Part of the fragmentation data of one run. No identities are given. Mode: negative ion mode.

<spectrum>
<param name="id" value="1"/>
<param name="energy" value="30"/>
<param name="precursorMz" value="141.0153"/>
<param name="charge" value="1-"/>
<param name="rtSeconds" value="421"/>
<MZ>78.8753 109.4095</MZ>
<intensity>100.0 100.0</intensity>
</spectrum>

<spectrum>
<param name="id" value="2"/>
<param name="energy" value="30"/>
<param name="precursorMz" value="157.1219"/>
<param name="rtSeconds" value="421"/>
<MZ>75.0071 89.0230 93.0524 98.9375 113.9247 157.1219</MZ>
<intensity>12.6 4.7 12.8 26.0 92.4 100.0</intensity>
</spectrum>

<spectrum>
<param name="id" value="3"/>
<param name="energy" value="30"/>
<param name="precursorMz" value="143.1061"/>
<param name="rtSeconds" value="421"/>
<MZ>79.0079 131.4441 135.5219 143.1061</MZ>
<intensity>40.0 39.3 40.0 100.0</intensity>
</spectrum>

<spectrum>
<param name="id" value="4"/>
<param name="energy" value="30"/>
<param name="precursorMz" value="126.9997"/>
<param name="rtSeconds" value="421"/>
<MZ>102.6570</MZ>
<intensity>100.0</intensity>
</spectrum>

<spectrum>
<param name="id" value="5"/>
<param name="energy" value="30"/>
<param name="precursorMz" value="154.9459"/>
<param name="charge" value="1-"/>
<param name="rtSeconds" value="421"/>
<MZ>72.9915 73.5448 84.1219 154.9459</MZ>
<intensity>5.5 1.4 1.4 100.0</intensity>
</spectrum>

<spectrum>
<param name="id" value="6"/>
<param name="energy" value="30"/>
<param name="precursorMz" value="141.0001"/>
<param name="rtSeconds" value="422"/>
<MZ>75.8810 81.8783 84.1026 108.1335 120.9492 123.0061 128.9677 136.9902</MZ>
<intensity>76.0 74.2 96.5 85.3 79.0 80.9 100.0 89.4</intensity>
</spectrum>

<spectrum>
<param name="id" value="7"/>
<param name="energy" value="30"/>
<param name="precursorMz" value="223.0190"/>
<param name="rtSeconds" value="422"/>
<MZ>99.0922 107.8764 141.0153 141.0538 194.0032 194.8626 196.8419 203.1727</MZ>
<intensity>4.3 3.8 100.0 4.7 3.6 4.1 3.8 4.6</intensity>
</spectrum>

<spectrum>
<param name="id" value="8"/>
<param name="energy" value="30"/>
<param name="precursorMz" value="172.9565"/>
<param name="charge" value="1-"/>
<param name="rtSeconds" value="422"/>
<MZ>76.9686 154.9458 172.9565</MZ>
<intensity>2.1 100.0 19.9</intensity>
</spectrum>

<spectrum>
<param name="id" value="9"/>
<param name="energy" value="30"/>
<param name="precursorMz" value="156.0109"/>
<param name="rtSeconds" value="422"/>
<MZ>78.9718 79.9796 92.0490 156.0109</MZ>
<intensity>1.5 3.4 47.2 100.0</intensity>
</spectrum>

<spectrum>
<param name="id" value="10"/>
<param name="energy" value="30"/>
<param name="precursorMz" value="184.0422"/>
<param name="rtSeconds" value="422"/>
<MZ>70.9650 76.9684 80.9649 94.9791 166.0309 184.0421</MZ>
<intensity>2.4 2.7 2.0 4.8 4.4 100.0</intensity>
</spectrum>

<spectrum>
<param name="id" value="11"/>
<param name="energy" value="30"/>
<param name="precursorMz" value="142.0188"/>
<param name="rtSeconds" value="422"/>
<MZ>74.3140 90.5137 97.7350 104.2658 115.0290 119.5145</MZ>
<intensity>85.1 100.0 87.6 94.2 99.0 84.6</intensity>
</spectrum>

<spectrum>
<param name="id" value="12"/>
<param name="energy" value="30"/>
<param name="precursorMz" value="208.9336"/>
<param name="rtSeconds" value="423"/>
<MZ>126.9996 141.0159 172.9560 201.7611</MZ>
<intensity>100.0 20.9 15.6 16.0</intensity>
</spectrum>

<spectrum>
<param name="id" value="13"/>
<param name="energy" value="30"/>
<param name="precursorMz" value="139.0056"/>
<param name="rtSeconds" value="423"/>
<MZ>96.9586 120.1270 132.7513 139.0054</MZ>
<intensity>100.0 4.6 5.2 26.7</intensity>
</spectrum>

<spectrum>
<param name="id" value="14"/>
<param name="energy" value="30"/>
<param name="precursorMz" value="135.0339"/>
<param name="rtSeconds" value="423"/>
<MZ>120.1182</MZ>
<intensity>100.0</intensity>
</spectrum>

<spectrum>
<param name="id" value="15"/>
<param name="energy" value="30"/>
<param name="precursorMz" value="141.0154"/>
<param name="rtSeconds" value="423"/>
<MZ>78.7342 99.9655 104.7821 112.5077</MZ>
<intensity>100.0 90.3 93.9 99.1</intensity>
</spectrum>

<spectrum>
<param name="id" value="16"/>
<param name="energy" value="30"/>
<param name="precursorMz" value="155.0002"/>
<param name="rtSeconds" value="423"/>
<MZ>72.9916 138.1411</MZ>
<intensity>100.0 24.9</intensity>
</spectrum>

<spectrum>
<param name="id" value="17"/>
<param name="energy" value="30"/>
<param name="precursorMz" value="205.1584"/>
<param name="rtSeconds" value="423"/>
<MZ>72.5546 205.1585</MZ>
<intensity>1.4 100.0</intensity>
</spectrum>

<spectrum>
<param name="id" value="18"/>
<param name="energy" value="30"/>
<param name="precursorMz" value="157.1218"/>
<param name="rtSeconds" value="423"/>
<MZ>75.0072 92.0496 93.0524 96.9748 98.9373 113.0955 113.9246 114.9327 157.1219</MZ>
<intensity>6.5 3.2 6.0 3.2 23.9 3.2 93.7 3.4 100.0</intensity>
</spectrum>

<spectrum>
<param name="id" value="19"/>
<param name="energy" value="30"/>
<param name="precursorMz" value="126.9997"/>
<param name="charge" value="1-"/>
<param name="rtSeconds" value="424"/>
<MZ>84.5096 119.6685</MZ>
<intensity>100.0 97.6</intensity>
</spectrum>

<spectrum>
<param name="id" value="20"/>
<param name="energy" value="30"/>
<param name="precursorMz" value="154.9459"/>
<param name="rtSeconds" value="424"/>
<MZ>72.9915 92.0488 117.9322 154.9459</MZ>
<intensity>5.9 1.6 1.3 100.0</intensity>
</spectrum>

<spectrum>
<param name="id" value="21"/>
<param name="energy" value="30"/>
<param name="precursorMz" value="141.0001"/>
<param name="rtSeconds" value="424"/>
<MZ>72.2159 78.6854 113.5493 124.4807 129.3990 137.3803</MZ>
<intensity>90.9 87.3 87.8 100.0 97.4 94.5</intensity>
</spectrum>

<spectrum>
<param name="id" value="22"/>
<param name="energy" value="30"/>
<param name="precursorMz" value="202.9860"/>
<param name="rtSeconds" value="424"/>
<MZ>86.0561 121.0650 160.9752 174.9911 182.0863 202.9865</MZ>
<intensity>6.5 7.0 50.5 100.0 8.4 31.0</intensity>
</spectrum>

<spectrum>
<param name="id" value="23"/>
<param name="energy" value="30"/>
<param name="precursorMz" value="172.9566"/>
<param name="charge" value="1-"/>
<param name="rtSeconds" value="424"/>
<MZ>76.9682 154.9458 154.9773 172.9565</MZ>
<intensity>2.2 100.0 1.2 20.5</intensity>
</spectrum>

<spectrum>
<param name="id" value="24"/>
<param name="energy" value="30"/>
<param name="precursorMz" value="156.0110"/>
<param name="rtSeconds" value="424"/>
<MZ>78.9718 79.9796 87.1072 92.0490 139.9668 156.0109</MZ>
<intensity>3.4 2.9 0.8 48.2 0.8 100.0</intensity>
</spectrum>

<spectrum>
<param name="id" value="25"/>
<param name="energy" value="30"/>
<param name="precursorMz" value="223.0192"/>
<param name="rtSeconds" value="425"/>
<MZ>79.3673 81.0752 95.3688 103.6732 141.0154 200.5870 201.3369 201.3551</MZ>
<intensity>4.1 4.6 4.0 5.3 100.0 4.0 6.9 4.3</intensity>
</spectrum>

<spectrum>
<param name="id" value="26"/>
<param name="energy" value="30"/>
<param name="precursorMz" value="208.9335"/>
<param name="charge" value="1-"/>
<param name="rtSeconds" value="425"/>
<MZ>71.0209 126.9996 150.9961 154.9453 172.9572</MZ>
<intensity>11.5 100.0 10.1 12.9 17.5</intensity>
</spectrum>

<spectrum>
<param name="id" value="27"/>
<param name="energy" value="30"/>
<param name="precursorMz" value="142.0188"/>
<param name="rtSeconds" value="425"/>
<MZ>93.1860 124.4527</MZ>
<intensity>95.4 100.0</intensity>
</spectrum>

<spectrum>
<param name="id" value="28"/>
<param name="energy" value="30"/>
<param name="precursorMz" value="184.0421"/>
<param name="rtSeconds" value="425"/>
<MZ>71.0623 76.9684 105.0694 166.0316 184.0420</MZ>
<intensity>1.6 4.3 1.8 7.5 100.0</intensity>
</spectrum>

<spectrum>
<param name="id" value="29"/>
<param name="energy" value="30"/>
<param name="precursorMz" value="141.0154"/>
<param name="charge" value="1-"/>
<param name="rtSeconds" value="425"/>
<MZ>73.7720 83.4251 85.9824</MZ>
<intensity>93.6 82.2 100.0</intensity>
</spectrum>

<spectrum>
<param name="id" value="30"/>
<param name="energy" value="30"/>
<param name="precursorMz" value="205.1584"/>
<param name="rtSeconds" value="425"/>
<MZ>87.4953 101.1590 150.5984 201.3296 201.3496 205.1585</MZ>
<intensity>1.4 1.6 1.5 1.9 1.8 100.0</intensity>
</spectrum>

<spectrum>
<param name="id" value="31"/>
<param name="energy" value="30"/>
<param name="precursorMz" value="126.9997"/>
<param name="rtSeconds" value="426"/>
<MZ>74.8526 86.9248 90.8439 91.0322</MZ>
<intensity>100.0 92.6 91.4 89.5</intensity>
</spectrum>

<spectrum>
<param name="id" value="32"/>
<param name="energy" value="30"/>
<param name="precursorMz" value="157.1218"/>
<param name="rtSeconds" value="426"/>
<MZ>75.0073 93.0525 98.9376 113.0957 113.9246 157.1220</MZ>
<intensity>11.6 6.9 24.1 3.7 95.8 100.0</intensity>
</spectrum>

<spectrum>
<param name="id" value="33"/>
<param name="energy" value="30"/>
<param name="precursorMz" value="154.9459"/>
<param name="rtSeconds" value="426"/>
<MZ>70.9905 72.9913 111.9041 154.9458</MZ>
<intensity>1.8 9.1 1.3 100.0</intensity>
</spectrum>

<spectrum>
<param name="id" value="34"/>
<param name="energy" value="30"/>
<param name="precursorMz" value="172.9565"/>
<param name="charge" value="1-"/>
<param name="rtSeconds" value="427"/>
<MZ>76.9684 154.9458 172.9565</MZ>
<intensity>1.8 100.0 20.5</intensity>
</spectrum>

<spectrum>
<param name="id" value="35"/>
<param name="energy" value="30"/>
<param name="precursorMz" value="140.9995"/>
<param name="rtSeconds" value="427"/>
<MZ>83.7194 100.5508</MZ>
<intensity>78.9 100.0</intensity>
</spectrum>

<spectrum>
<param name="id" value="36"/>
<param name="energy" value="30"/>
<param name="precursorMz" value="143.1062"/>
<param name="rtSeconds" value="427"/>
<MZ>89.0321 113.9467 129.1055 143.1061</MZ>
<intensity>23.6 29.7 24.1 100.0</intensity>
</spectrum>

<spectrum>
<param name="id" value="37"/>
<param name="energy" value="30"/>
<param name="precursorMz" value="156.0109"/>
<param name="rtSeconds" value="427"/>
<MZ>78.9713 79.9794 92.0490 139.8810 156.0109</MZ>
<intensity>2.2 3.1 48.3 0.8 100.0</intensity>
</spectrum>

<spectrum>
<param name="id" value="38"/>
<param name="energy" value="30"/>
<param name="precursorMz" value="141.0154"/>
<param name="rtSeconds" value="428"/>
<MZ>73.9363 73.9910 78.8828 81.1012 84.8854 96.8932 124.0703</MZ>
<intensity>80.9 87.2 98.3 78.9 67.0 100.0 97.7</intensity>
</spectrum>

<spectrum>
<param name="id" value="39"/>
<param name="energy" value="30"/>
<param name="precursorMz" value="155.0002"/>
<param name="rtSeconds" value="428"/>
<MZ>70.9113 72.9914</MZ>
<intensity>22.6 100.0</intensity>
</spectrum>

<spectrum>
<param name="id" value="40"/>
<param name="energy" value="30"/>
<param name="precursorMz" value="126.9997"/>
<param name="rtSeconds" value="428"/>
<MZ>89.2914</MZ>
<intensity>100.0</intensity>
</spectrum>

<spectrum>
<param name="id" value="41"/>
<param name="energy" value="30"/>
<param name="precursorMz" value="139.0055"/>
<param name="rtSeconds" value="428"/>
<MZ>71.3697 72.3146 96.9585 139.0053</MZ>
<intensity>4.7 5.8 100.0 32.7</intensity>
</spectrum>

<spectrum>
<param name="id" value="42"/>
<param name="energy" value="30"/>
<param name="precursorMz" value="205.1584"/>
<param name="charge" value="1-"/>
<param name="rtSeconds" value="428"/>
<MZ>200.9775 200.9974 205.1586</MZ>
<intensity>1.7 1.6 100.0</intensity>
</spectrum>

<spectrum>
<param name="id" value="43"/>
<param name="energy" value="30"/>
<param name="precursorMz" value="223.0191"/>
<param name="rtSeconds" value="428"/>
<MZ>94.8183 99.0043 108.2843 141.0153 200.6882</MZ>
<intensity>3.5 5.7 3.0 100.0 3.6</intensity>
</spectrum>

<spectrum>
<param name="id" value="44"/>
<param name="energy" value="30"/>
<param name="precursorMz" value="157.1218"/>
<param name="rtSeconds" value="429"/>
<MZ>75.0070 89.0229 93.0525 96.9749 98.9375 113.0957 113.9247 157.1220</MZ>
<intensity>10.4 4.8 4.4 3.3 23.2 3.2 88.1 100.0</intensity>
</spectrum>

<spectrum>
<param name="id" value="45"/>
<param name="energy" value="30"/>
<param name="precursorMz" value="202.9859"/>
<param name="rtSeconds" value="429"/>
<MZ>72.7347 109.6733 160.9750 174.9913 202.9863</MZ>
<intensity>6.2 5.8 48.9 100.0 35.4</intensity>
</spectrum>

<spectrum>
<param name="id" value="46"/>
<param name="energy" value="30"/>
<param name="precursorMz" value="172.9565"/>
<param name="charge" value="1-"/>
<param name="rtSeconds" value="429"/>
<MZ>76.9683 154.9160 154.9458 154.9835 172.9565</MZ>
<intensity>1.8 1.1 100.0 1.1 21.8</intensity>
</spectrum>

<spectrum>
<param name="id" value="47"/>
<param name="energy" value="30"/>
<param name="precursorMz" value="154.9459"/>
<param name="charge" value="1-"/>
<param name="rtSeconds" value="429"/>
<MZ>72.9914 104.3271 124.0651 154.9459</MZ>
<intensity>7.4 1.2 1.4 100.0</intensity>
</spectrum>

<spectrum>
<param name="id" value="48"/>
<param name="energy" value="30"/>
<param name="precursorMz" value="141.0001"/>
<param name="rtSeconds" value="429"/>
<MZ>70.8793 71.0708 72.8827 76.0223 76.0986 76.8912 83.0238 83.8741 84.9206 96.9911 100.8782 101.9629 103.8872 104.1024 105.0067 118.0147 126.0726 133.8321</MZ>
<intensity>68.8 87.2 84.9 74.0 77.4 78.9 86.6 85.3 80.5 78.3 80.8 100.0 99.2 68.5 70.6 88.2 72.2 78.8</intensity>
</spectrum>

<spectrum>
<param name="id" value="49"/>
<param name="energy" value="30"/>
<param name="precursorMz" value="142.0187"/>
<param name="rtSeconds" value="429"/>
<MZ>85.5205 94.5076 126.4436 132.4780</MZ>
<intensity>80.0 84.1 100.0 89.3</intensity>
</spectrum>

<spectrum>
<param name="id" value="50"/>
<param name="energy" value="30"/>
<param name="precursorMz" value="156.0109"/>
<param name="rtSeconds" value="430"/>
<MZ>78.9719 79.9797 88.0025 92.0490 122.8365 156.0109</MZ>
<intensity>0.8 3.5 0.9 44.1 0.6 100.0</intensity>
</spectrum>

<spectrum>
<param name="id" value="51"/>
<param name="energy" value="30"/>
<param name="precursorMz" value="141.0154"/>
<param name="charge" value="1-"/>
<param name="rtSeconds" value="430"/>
<MZ>73.0474 83.3472 92.6968</MZ>
<intensity>89.6 77.9 100.0</intensity>
</spectrum>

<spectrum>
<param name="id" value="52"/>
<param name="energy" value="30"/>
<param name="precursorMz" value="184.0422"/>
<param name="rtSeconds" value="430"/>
<MZ>76.9683 94.9789 166.0318 179.8331 184.0422</MZ>
<intensity>6.7 3.2 7.5 1.7 100.0</intensity>
</spectrum>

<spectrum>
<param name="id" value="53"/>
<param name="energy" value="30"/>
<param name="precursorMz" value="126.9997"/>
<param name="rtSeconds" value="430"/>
<MZ>78.8153 78.9183 80.2966 103.4365</MZ>
<intensity>86.7 91.6 100.0 94.1</intensity>
</spectrum>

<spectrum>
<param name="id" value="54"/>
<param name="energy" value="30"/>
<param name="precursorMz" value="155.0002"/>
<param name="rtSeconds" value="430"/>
<MZ>71.9179 72.9916 76.9693 93.9224 94.0917</MZ>
<intensity>21.4 100.0 22.6 22.4 19.8</intensity>
</spectrum>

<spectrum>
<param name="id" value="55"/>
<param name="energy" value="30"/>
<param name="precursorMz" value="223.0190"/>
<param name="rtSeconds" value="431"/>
<MZ>101.9984 116.9711 141.0153 203.1714</MZ>
<intensity>4.3 4.3 100.0 5.2</intensity>
</spectrum>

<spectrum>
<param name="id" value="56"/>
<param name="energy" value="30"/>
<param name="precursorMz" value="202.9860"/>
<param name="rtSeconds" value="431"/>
<MZ>86.9075 113.9226 146.1434 159.8683 160.9755 174.9910 202.9867</MZ>
<intensity>5.2 5.8 5.0 5.6 37.5 100.0 24.4</intensity>
</spectrum>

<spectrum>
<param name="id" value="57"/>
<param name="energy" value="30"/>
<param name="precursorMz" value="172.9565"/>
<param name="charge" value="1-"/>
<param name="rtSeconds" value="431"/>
<MZ>76.9683 154.9152 154.9458 172.9565</MZ>
<intensity>2.0 1.3 100.0 20.4</intensity>
</spectrum>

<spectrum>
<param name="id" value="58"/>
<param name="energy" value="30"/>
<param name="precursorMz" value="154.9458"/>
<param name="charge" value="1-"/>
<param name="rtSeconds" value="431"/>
<MZ>72.9089 72.9915 74.8720 88.5067 154.9458</MZ>
<intensity>1.2 5.7 1.1 1.3 100.0</intensity>
</spectrum>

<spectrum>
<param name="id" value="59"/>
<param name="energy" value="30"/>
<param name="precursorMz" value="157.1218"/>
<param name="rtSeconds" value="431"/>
<MZ>75.0070 82.9296 93.0523 95.0477 98.9376 107.9165 107.9257 107.9798 113.9247 150.9386 157.1218</MZ>
<intensity>9.7 2.6 5.6 2.5 19.5 2.4 2.5 2.4 71.8 2.4 100.0</intensity>
</spectrum>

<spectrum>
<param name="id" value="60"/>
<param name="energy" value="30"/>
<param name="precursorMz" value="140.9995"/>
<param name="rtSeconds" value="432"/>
<MZ>74.3393 74.6898 90.7292</MZ>
<intensity>75.1 100.0 79.3</intensity>
</spectrum>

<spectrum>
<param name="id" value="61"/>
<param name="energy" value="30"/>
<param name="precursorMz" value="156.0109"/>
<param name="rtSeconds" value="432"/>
<MZ>78.9715 79.9795 92.0490 152.0961 156.0109</MZ>
<intensity>1.2 4.0 46.4 0.8 100.0</intensity>
</spectrum>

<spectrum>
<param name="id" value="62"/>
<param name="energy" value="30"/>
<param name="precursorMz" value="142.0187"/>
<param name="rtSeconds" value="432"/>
<MZ>121.2514</MZ>
<intensity>100.0</intensity>
</spectrum>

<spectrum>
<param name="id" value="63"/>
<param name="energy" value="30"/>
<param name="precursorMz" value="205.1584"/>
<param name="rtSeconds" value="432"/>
<MZ>76.9389 162.8931 203.1791 205.1585</MZ>
<intensity>1.3 2.0 1.7 100.0</intensity>
</spectrum>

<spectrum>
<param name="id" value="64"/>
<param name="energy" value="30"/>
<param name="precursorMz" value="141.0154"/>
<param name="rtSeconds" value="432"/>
<MZ>92.3445 130.5690</MZ>
<intensity>90.6 100.0</intensity>
</spectrum>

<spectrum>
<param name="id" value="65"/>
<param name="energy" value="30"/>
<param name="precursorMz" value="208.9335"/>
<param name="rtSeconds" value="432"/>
<MZ>126.9995 141.0154 154.9459 172.9557 191.0559</MZ>
<intensity>100.0 22.5 10.6 15.2 11.9</intensity>
</spectrum>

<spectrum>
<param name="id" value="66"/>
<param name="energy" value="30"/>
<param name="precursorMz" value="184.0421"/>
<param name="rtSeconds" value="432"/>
<MZ>76.9685 94.9790 98.9900 148.0199 166.0313 184.0421</MZ>
<intensity>3.3 2.7 1.8 1.6 8.6 100.0</intensity>
</spectrum>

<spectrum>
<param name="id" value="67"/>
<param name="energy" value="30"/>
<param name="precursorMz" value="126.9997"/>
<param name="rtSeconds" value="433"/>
<MZ>97.2015</MZ>
<intensity>100.0</intensity>
</spectrum>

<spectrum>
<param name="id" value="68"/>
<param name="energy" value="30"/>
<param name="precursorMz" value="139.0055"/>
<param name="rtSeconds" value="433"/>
<MZ>71.3991 77.0840 93.3590 96.9585 99.5493 109.5070 115.3318 137.2942 139.0056</MZ>
<intensity>5.4 4.9 5.6 100.0 4.6 4.8 5.1 6.0 27.3</intensity>
</spectrum>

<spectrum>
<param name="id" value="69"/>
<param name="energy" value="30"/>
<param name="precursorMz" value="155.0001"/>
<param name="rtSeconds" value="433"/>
<MZ>72.9914 106.8803 126.9758</MZ>
<intensity>100.0 25.4 23.8</intensity>
</spectrum>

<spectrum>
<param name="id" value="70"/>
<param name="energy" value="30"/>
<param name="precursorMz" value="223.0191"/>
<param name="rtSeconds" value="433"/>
<MZ>99.0041 121.9858 141.0152 203.1705</MZ>
<intensity>4.9 4.0 100.0 6.0</intensity>
</spectrum>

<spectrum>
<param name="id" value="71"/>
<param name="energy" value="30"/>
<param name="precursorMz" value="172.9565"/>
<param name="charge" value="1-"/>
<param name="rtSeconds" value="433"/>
<MZ>76.9682 154.9150 154.9458 172.9565</MZ>
<intensity>2.1 1.3 100.0 20.9</intensity>
</spectrum>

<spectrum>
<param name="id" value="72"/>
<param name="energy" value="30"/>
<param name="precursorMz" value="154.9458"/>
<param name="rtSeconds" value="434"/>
<MZ>72.9913 75.1021 81.1105 143.1565 154.9458</MZ>
<intensity>7.0 1.4 1.4 1.5 100.0</intensity>
</spectrum>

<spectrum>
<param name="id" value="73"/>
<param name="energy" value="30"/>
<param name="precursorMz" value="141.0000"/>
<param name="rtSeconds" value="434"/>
<MZ>83.5981 92.1516 93.7250 104.3950 118.4120 119.3534 124.7558 126.1671</MZ>
<intensity>90.2 86.1 100.0 90.4 97.6 92.5 84.4 84.9</intensity>
</spectrum>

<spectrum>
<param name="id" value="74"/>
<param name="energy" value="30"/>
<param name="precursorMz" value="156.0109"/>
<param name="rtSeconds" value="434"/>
<MZ>78.9718 79.9794 92.0489 96.0077 129.1276 156.0110</MZ>
<intensity>2.4 2.9 45.9 0.7 0.7 100.0</intensity>
</spectrum>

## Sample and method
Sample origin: Homo sapiens
Acquired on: Thermo Q Exactive Plus Orbitrap
Run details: material: jejunum lumen supernatant; method: CSH, negative mode; time: time point 2; factor: Time point 2
Title: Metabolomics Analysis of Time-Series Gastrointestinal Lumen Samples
